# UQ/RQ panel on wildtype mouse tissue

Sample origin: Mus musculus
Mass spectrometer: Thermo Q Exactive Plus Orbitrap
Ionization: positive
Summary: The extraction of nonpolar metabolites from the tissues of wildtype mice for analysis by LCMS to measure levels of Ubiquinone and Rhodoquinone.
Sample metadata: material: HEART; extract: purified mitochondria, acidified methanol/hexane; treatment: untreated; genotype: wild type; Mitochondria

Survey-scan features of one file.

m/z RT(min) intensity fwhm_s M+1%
822.716 4.63 8.3e4 7 53
868.752 4.63 6.5e4 7 -
720.649 4.64 9.9e4 3 -
688.621 4.64 9.2e4 3 -
916.749 4.65 1.1e5 4 54
924.269 4.66 1.6e5 3 84
618.568 4.66 1.6e5 4 42
778.687 4.66 1.3e5 4 48
834.591 4.66 9.7e4 4 51
861.628 4.66 7.7e4 3 58
750.522 4.67 1.2e6 8 -
752.526 4.67 2.9e5 9 -
724.509 4.67 1.4e5 4 -
906.710 4.67 1.2e5 10 55
893.703 4.67 9.6e4 8 -
766.532 4.67 8.4e4 28 -
644.587 4.67 8.0e4 4 -
776.566 4.67 7.6e4 3 -
872.722 4.67 7.3e4 4 63
921.726 4.67 7.2e4 4 -
796.539 4.67 7.2e4 4 -
838.572 4.67 7.1e4 5 -
623.387 4.69 6.1e5 3 44
625.477 4.69 1.3e5 3 48
676.612 4.69 8.5e4 6 54
811.348 4.69 7.9e4 7 54
810.360 4.69 6.8e4 7 -
920.723 4.69 6.8e4 11 -
797.378 4.69 2.1e5 5 -
808.405 4.69 2.0e5 5 -
766.376 4.69 1.1e5 5 45
765.573 4.69 9.5e4 5 -
762.556 4.70 5.6e5 7 62
721.505 4.70 8.9e4 9 -
663.454 4.71 1.5e8 4 46
680.479 4.71 3.8e7 5 48
708.510 4.71 1.1e7 7 49
685.434 4.71 6.9e6 4 47
736.542 4.71 6.3e6 5 52
607.391 4.71 5.3e6 3 41
701.408 4.71 3.3e6 4 47
726.461 4.71 1.4e6 3 57
663.220 4.71 1.1e6 3 47
663.689 4.71 8.7e5 4 49
792.602 4.71 7.2e5 5 60
732.941 4.71 4.2e5 3 54
733.433 4.71 3.9e5 3 58
836.571 4.71 3.7e5 7 61
663.756 4.71 3.4e5 3 42
663.154 4.71 3.3e5 4 47
722.516 4.71 2.7e5 11 50
680.235 4.71 2.4e5 5 52
680.724 4.71 2.1e5 3 57
798.369 4.71 1.9e5 5 62
663.089 4.71 1.7e5 4 59
663.822 4.71 1.5e5 5 100
892.691 4.71 1.3e5 7 -
706.499 4.71 1.1e5 7 -
633.415 4.71 9.7e4 3 -
681.677 4.71 9.0e4 5 -
774.562 4.71 8.5e4 7 -
681.288 4.71 8.4e4 4 -
753.956 4.71 7.8e4 3 -
807.404 4.72 3.1e5 5 -
764.567 4.72 2.9e5 6 -
806.405 4.72 2.4e5 4 -
975.769 4.72 2.4e5 7 75
796.376 4.72 1.4e5 5 -
775.558 4.72 1.0e5 8 69
692.417 4.72 9.4e4 3 -
708.767 4.72 6.9e4 7 -
713.435 4.72 6.8e4 4 -
670.411 4.72 6.6e4 3 -
734.651 4.73 8.7e4 4 67
751.525 4.74 6.7e5 8 -
731.491 4.75 6.8e5 9 49
632.579 4.75 2.0e5 4 40
647.458 4.75 1.3e5 2 -
861.629 4.75 9.8e4 5 54
936.772 4.75 8.8e4 3 -
642.371 4.75 8.8e4 96 -
833.597 4.76 1.7e5 8 72
600.557 4.76 1.2e5 3 -
614.480 4.76 6.8e4 5 24
679.449 4.77 3.6e5 2 -
690.627 4.77 1.8e5 4 48
658.606 4.77 1.0e5 4 -
613.471 4.77 6.4e4 4 -
603.526 4.78 8.5e4 8 -
761.579 4.78 7.5e4 6 -
748.668 4.80 1.3e5 6 -
625.477 4.80 1.0e5 5 54
613.620 4.80 6.4e4 11 -
677.469 4.81 1.8e5 4 69
628.604 4.81 1.4e5 5 48
644.209 4.81 1.1e5 28 -
828.658 4.81 9.7e4 4 75
791.548 4.81 7.7e4 7 -
786.600 4.81 7.6e4 4 74
646.607 4.82 3.4e5 5 45
694.496 4.82 1.1e5 4 48
627.488 4.84 1.6e5 2 -
628.497 4.84 1.0e5 8 33
615.574 4.84 8.1e4 6 -
614.574 4.84 7.9e4 4 -
616.575 4.84 6.6e4 6 40
624.606 4.84 6.4e4 10 -
620.600 4.86 2.5e5 4 48
602.588 4.86 1.8e5 4 33
672.627 4.86 8.5e4 6 -
704.642 4.87 1.3e5 5 56
738.535 4.88 7.0e4 5 -
762.686 4.90 6.6e4 6 46
614.628 4.92 9.0e4 8 -
602.575 4.93 2.5e5 5 -
998.290 4.94 3.0e5 3 78
660.615 4.94 1.8e5 5 52
686.639 4.95 7.0e4 5 -
608.601 4.97 2.9e5 5 52
750.407 4.98 2.2e5 4 55
634.616 4.98 1.2e5 5 46
647.458 4.98 9.2e4 4 57
604.524 5.00 1.4e5 13 40
610.186 5.01 5.1e6 4 59
631.114 5.01 1.8e5 4 59
686.420 5.01 8.4e4 21 -
730.424 5.01 6.6e4 20 -
610.627 5.02 6.8e5 15 41
638.661 5.02 1.9e5 15 47
616.590 5.03 2.3e5 6 40
642.605 5.03 9.2e4 4 47
612.611 5.04 1.8e5 89 -
674.633 5.04 8.0e4 6 56
728.580 5.04 6.8e4 5 -
603.523 5.05 3.5e5 15 -
792.684 5.05 7.6e4 2 -
766.666 5.05 7.4e4 6 58
740.648 5.05 6.5e4 7 65
797.635 5.05 6.5e4 3 53
828.650 5.06 6.6e4 6 71
648.631 5.07 4.2e5 6 47
630.619 5.07 3.0e5 8 -
631.630 5.07 1.4e5 7 -
670.616 5.07 6.6e4 4 65
632.641 5.10 6.5e4 18 -
652.637 5.11 1.1e5 15 49
752.513 5.11 7.4e4 206 39
622.615 5.12 4.2e5 6 47
604.606 5.12 2.7e5 6 49
698.563 5.13 8.2e4 4 52
893.713 5.18 6.8e4 8 69
966.753 5.18 6.5e4 6 70
992.771 5.21 4.1e5 3 73
997.726 5.21 7.7e4 4 66
685.397 5.23 1.6e5 6 -
636.632 5.29 1.8e5 7 52
942.757 5.29 1.1e5 6 74
618.621 5.30 1.1e5 7 44
655.602 5.31 8.8e4 6 -
633.628 5.31 7.7e4 6 46
994.787 5.34 2.7e5 4 68
614.625 5.34 1.2e5 167 -
613.616 5.34 8.1e4 68 -
639.663 5.36 1.1e5 13 22
684.204 5.37 2.5e6 4 65
615.580 5.37 1.2e6 12 -
617.587 5.37 1.3e5 12 -
705.132 5.37 8.8e4 5 -
706.133 5.37 7.4e4 4 -
666.697 5.38 6.8e4 10 -
793.613 5.40 3.6e5 4 -
794.617 5.40 3.0e5 4 42
631.545 5.40 1.3e5 11 -
616.583 5.41 5.4e5 12 -
638.658 5.41 2.5e5 14 -
647.422 5.41 1.6e5 4 48
895.730 5.41 1.1e5 9 63
917.707 5.41 7.6e4 6 -
869.723 5.41 7.3e4 7 65
726.597 5.41 7.0e4 4 -
912.763 5.41 6.7e4 8 68
869.719 5.42 7.5e4 11 63
686.411 5.42 6.5e4 28 -
628.376 5.43 3.3e5 5 43
994.787 5.46 2.1e5 5 73
968.773 5.47 3.6e5 4 70
632.638 5.47 2.8e5 7 51
973.732 5.47 1.1e5 4 73
918.754 5.47 1.0e5 7 82
989.698 5.47 9.5e4 4 77
650.646 5.48 4.2e5 7 47
699.597 5.49 3.2e5 5 49
721.582 5.49 1.2e5 5 26
944.771 5.52 6.9e5 4 69
949.727 5.52 2.1e5 4 68
981.280 5.52 1.1e5 40 -
972.786 5.52 8.0e4 7 -
965.698 5.53 1.9e5 4 68
812.656 5.60 5.5e5 6 61
795.629 5.60 5.0e5 6 58
817.609 5.60 3.1e5 6 65
833.584 5.61 2.1e5 6 63
996.803 5.63 7.8e4 8 82
894.751 5.64 1.1e5 18 -
970.788 5.65 1.4e5 6 82
980.280 5.67 1.1e5 42 -
982.278 5.69 9.7e4 41 -
944.770 5.69 8.0e4 5 -
897.751 5.72 7.0e4 14 -
647.421 5.76 9.5e4 5 -
692.695 5.77 1.1e5 7 46
697.649 5.77 7.2e4 8 47
895.744 5.83 8.7e4 21 -
972.803 5.84 8.5e4 19 67
946.787 5.86 6.4e5 6 68
951.743 5.86 2.2e5 6 68
967.714 5.87 2.2e5 6 66
920.771 5.88 4.7e5 7 70
941.697 5.88 1.6e5 6 64
925.726 5.89 1.8e5 6 60
896.770 5.96 5.2e5 6 65
901.725 5.97 2.0e5 6 66
917.695 5.97 1.9e5 6 61
844.743 5.98 8.7e4 8 60
875.706 5.99 7.0e4 9 61
870.754 6.01 1.9e5 9 63
758.223 6.03 1.7e6 6 73
685.395 6.03 1.8e5 46 -
891.672 6.03 7.4e4 9 76
779.151 6.03 7.0e4 6 -
969.729 6.09 9.6e4 8 -
953.756 6.09 8.3e4 7 68
948.803 6.10 2.7e5 7 70
880.724 6.22 1.3e5 6 70
863.697 6.23 7.9e4 6 63
685.408 6.29 1.0e5 9 -
974.817 6.29 7.8e4 7 69
948.803 6.30 2.4e5 8 72
953.757 6.30 1.1e5 7 72
922.788 6.31 3.0e5 7 71
927.741 6.31 1.4e5 7 71
943.715 6.31 1.4e5 7 62
969.728 6.31 9.8e4 9 77
666.610 6.35 8.0e4 15 44
898.786 6.39 5.6e5 7 64
919.714 6.39 2.8e5 6 62
685.396 6.39 1.4e5 115 -
903.741 6.40 3.3e5 6 66
640.589 6.40 2.9e5 31 -
893.698 6.42 2.2e5 8 64
851.709 6.42 8.8e4 8 65
872.772 6.44 4.0e5 8 60
877.726 6.44 2.4e5 7 68
846.756 6.44 1.4e5 8 58
867.679 6.45 8.1e4 7 53
641.592 6.46 1.3e5 31 -
611.578 6.48 8.0e4 20 -
668.620 6.52 4.0e5 47 -
610.574 6.52 1.7e5 27 -
929.753 6.56 6.7e4 25 64
669.623 6.57 1.9e5 46 -
950.823 6.57 1.2e5 10 68
924.804 6.58 1.5e5 15 67
945.729 6.58 7.7e4 9 75
638.607 6.60 2.5e5 48 43
696.651 6.61 2.6e5 47 48
612.611 6.65 1.5e5 138 -
879.634 6.65 7.7e4 17 -
926.820 6.87 7.7e4 9 61
610.577 6.88 9.9e4 7 -
900.804 6.90 3.4e5 8 65
905.758 6.91 3.1e5 8 64
931.771 6.91 7.3e4 9 61
921.730 6.92 2.4e5 9 61
895.715 6.93 2.9e5 7 56
879.755 6.94 3.8e5 6 59
874.787 6.94 3.6e5 8 62
832.242 6.97 8.5e5 9 83
853.727 6.97 1.6e5 9 -
897.721 6.97 8.0e4 10 -
869.700 6.98 1.2e5 9 59
613.615 6.98 6.9e4 131 -
848.772 7.00 1.6e5 9 65
854.731 7.00 9.5e4 9 34
685.402 7.05 9.0e4 5 49
667.644 7.06 9.6e4 43 -
666.640 7.12 2.0e5 44 -
879.627 7.12 7.4e4 12 72
928.843 7.50 6.6e4 10 -
902.821 7.52 1.5e5 12 66
923.750 7.52 1.3e5 12 66
907.777 7.53 1.4e5 11 67
876.804 7.56 1.7e5 10 63
897.731 7.57 1.7e5 11 58
881.761 7.57 1.7e5 9 59
855.745 7.65 9.6e4 10 52
871.718 7.65 7.1e4 11 -
850.790 7.66 8.8e4 10 65
685.413 8.06 7.5e4 2 -
685.407 8.11 7.2e4 2 -
615.573 8.11 7.8e4 2 -
722.505 8.14 6.4e4 257 -
615.587 8.17 8.0e4 10 -
685.408 8.24 8.6e4 1 -
908.260 8.26 2.5e5 14 -
906.261 8.27 3.1e5 14 85
909.260 8.27 1.3e5 14 56
685.396 8.28 9.5e4 3 -
615.573 8.30 7.2e4 2 -
685.409 8.33 8.1e4 5 -
615.573 8.35 7.6e4 1 -
615.573 8.41 7.5e4 2 -
685.400 8.41 7.4e4 1 -
685.397 8.44 8.5e4 2 -
615.573 8.49 7.7e4 3 -
685.404 8.50 8.2e4 3 -
615.586 8.54 7.2e4 1 -
685.396 8.55 9.3e4 2 -
615.573 8.56 8.0e4 2 -
685.410 8.56 6.6e4 1 -
615.586 8.58 7.6e4 2 -
685.408 8.59 7.7e4 1 -
685.398 8.64 8.8e4 5 -
685.394 8.71 9.6e4 1 -
685.395 8.75 1.0e5 1 -
685.397 8.86 9.1e4 6 -
685.397 8.92 8.9e4 2 -
685.398 9.00 9.7e4 11 -
685.412 9.00 6.7e4 2 -
685.407 9.12 6.8e4 2 -
685.403 9.17 7.9e4 1 -
685.407 9.26 7.3e4 1 -
685.400 9.50 8.1e4 1 -
685.413 9.54 7.2e4 2 -
685.399 9.60 7.9e4 2 -
685.408 9.64 7.6e4 2 -
685.408 9.67 7.7e4 1 -
615.574 9.69 1.1e5 67 -
685.394 9.69 8.1e4 3 -
608.388 9.70 1.1e5 1 31
652.414 9.70 6.6e4 1 -
724.531 9.71 1.3e5 5 -
748.526 9.71 1.0e5 4 -
836.618 9.71 9.2e4 2 34
788.642 9.71 1.0e5 2 -
750.540 9.71 1.0e5 3 42
948.565 9.74 8.2e4 5 -
947.562 9.74 1.1e5 4 -
946.562 9.75 7.1e4 5 -
901.748 9.75 1.0e5 7 -
788.623 9.75 1.4e5 4 43
926.763 9.75 7.8e4 7 -
811.597 9.75 7.4e4 6 -
943.487 9.75 6.9e4 9 -
944.477 9.76 9.7e4 4 72
785.587 9.76 8.5e4 10 -
786.603 9.76 2.4e5 9 -
900.745 9.76 1.8e5 7 -
750.541 9.76 6.4e4 5 -
834.604 9.76 6.1e5 10 -
808.581 9.76 1.8e5 8 39
810.596 9.76 1.7e5 7 -
758.571 9.76 5.5e5 10 46
761.588 9.77 1.5e5 10 -
835.608 9.77 3.3e5 9 -
787.602 9.77 1.1e5 8 -
735.573 9.77 9.1e4 11 26
793.565 9.77 6.7e4 8 -
762.606 9.77 9.3e4 10 -
606.553 9.77 6.5e4 15 -
651.535 9.77 6.4e4 7 44
760.583 9.77 3.3e5 12 -
836.536 9.78 3.2e5 10 55
605.550 9.78 1.6e5 15 -
840.573 9.79 8.7e4 16 49
838.549 9.79 8.0e4 8 35
890.639 9.80 9.3e4 14 54
788.537 9.81 1.1e5 13 -
941.485 9.85 8.8e4 12 -
909.545 10.02 1.7e5 5 53
856.588 10.02 6.4e4 5 48
765.526 10.16 1.5e5 50 -
764.523 10.18 3.2e5 49 -
740.524 10.56 6.8e4 43 -
836.537 10.64 1.1e5 3 -
836.558 10.71 1.0e5 3 -
836.558 10.81 1.0e5 5 -
836.537 10.84 1.1e5 2 -
836.559 10.85 9.9e4 8 -
836.562 11.02 9.6e4 4 -
836.578 11.08 9.3e4 2 -
836.561 11.10 9.4e4 2 -
836.564 11.16 9.5e4 3 -
836.561 11.19 9.6e4 3 -
